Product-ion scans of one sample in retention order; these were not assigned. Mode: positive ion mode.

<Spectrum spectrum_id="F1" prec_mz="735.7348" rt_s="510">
<m_z>59.0597 88.1128 184.0700 262.2453 264.2633 264.2770 282.2799 447.3323 630.6213 630.6520 636.6122 648.6121 648.6393 717.6887 718.7422 735.7377</m_z>
<height>8 180 40 9 11 17 21 6 183 10 7 30 40 11 7 1000</height>
</Spectrum>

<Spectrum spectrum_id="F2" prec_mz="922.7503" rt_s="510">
<m_z>301.1458 644.5909 778.6129 837.6904 863.5851 922.7459</m_z>
<height>38 1000 13 108 10 940</height>
</Spectrum>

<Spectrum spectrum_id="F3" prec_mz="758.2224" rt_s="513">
<m_z>147.0644 184.0728 207.0318 221.0830 281.0507 295.1060 326.9656 341.0191 355.0707 415.0383 429.0902 503.1090 756.1591 758.2241</m_z>
<height>11 204 14 27 120 9 13 59 41 40 66 108 7 1000</height>
</Spectrum>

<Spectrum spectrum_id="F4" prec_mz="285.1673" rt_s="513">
<m_z>100.0372 121.1030 123.0891 142.0857 142.0910 149.1273 155.0327 165.0015 181.0135 184.0967 226.9982 229.1008 243.1332 285.1688</m_z>
<height>11 12 113 81 27 28 148 29 204 31 103 51 71 1000</height>
</Spectrum>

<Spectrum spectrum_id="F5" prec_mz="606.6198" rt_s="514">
<m_z>266.2837 268.3027 284.2972 340.3597 588.6068 606.6218</m_z>
<height>217 7 36 69 293 1000</height>
</Spectrum>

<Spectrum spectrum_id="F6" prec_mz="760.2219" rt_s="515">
<m_z>184.0730 185.0767 281.0510 282.0484 505.1000 760.2244</m_z>
<height>1000 62 58 48 46 935</height>
</Spectrum>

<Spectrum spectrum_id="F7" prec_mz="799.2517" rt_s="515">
<m_z>59.0622 149.0235 150.0262 167.0313 184.0715 185.0772 279.1693 389.3174 391.2469 391.2849 392.2880 462.3578 636.6038 658.6482 659.6121 695.6094 739.6263 740.4423 763.5153 781.6408 782.5546 799.2458</m_z>
<height>95 154 103 81 1000 39 36 43 43 979 687 31 36 56 111 38 79 59 40 34 61 950</height>
</Spectrum>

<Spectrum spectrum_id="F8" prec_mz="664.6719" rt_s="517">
<m_z>264.2707 265.2751 278.2835 279.2889 280.2949 297.2935 327.0741 328.0829 368.3953 383.1376 384.1415 439.2086 440.2114 495.2714 496.2721 496.3089 551.3295 552.3342 607.4003 608.3974 610.1199 611.5921 616.6340 628.6071 628.6354 629.5327 629.6282 644.6418 646.5823 646.6425 647.5375 647.6530 647.6872</m_z>
<height>20 39 97 127 77 29 26 36 16 20 45 113 213 317 614 23 181 635 168 914 21 21 16 76 52 123 52 32 32 1000 40 24 45</height>
</Spectrum>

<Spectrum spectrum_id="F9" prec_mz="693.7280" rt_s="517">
<m_z>59.0661 88.1145 282.2809 293.3018 301.1412 302.1446 303.1437 338.2853 411.9616 412.9620 413.2674 414.2680 415.2775 535.5456 579.5231 579.5397 658.5607 658.5854 675.6479 676.6463 676.6720 690.6512</m_z>
<height>45 80 10 11 211 209 183 34 13 38 328 1000 641 43 160 187 87 80 298 97 16 98</height>
</Spectrum>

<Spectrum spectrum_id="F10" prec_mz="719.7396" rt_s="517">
<m_z>88.1136 184.0729 185.0738 186.0756 282.2749 283.2730 301.1394 340.2989 441.2969 578.5251 597.8253 618.6268 632.6470 633.6273 659.5983 659.6248 660.6335 701.5529 719.7298</m_z>
<height>193 13 13 13 81 16 50 35 20 92 70 322 96 181 74 148 222 51 1000</height>
</Spectrum>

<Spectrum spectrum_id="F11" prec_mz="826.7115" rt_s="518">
<m_z>184.0728 264.2730 517.4409 597.4785 615.5095 621.6192 628.6152 628.6329 646.6349 646.6651 659.6436 664.6774 685.6140 685.6583 690.6382 764.5851 766.5807 766.6259 766.6556 767.5811 808.6626 808.6806 808.7130 808.7582</m_z>
<height>498 233 163 175 133 179 180 135 432 176 184 231 94 94 188 99 198 244 198 868 593 153 1000 153</height>
</Spectrum>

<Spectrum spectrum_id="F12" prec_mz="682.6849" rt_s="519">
<m_z>59.0625 88.1151 215.1321 369.3493 384.1370 385.1474 385.3427 441.2035 496.2716 497.2545 497.2802 497.3005 521.4651 552.3176 552.3472 553.3309 553.3493 608.3820 608.3994 609.4013 619.6102 619.6409 637.6233 647.5793 647.6201 663.3462 664.4372 664.4639 664.6664 665.4638 682.6801</m_z>
<height>51 11 15 70 20 25 15 11 39 31 93 11 11 18 53 109 44 12 76 324 78 37 25 99 25 13 13 29 71 1000 937</height>
</Spectrum>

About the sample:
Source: Homo sapiens
Study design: Plasma from patients in an intensive weight management clinic was profiled by untargeted metabolomics. Patients differed in glycemic status (normoglycemic, pre-diabetic, diabetic) and in the presence of neuropathy. The design supports comparing these groups.
This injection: neuropathy: Neuropathy; clinical group: Pre-diabetic; method: reversed-phase LC-MS QTOF positive mode; material: plasma
Project: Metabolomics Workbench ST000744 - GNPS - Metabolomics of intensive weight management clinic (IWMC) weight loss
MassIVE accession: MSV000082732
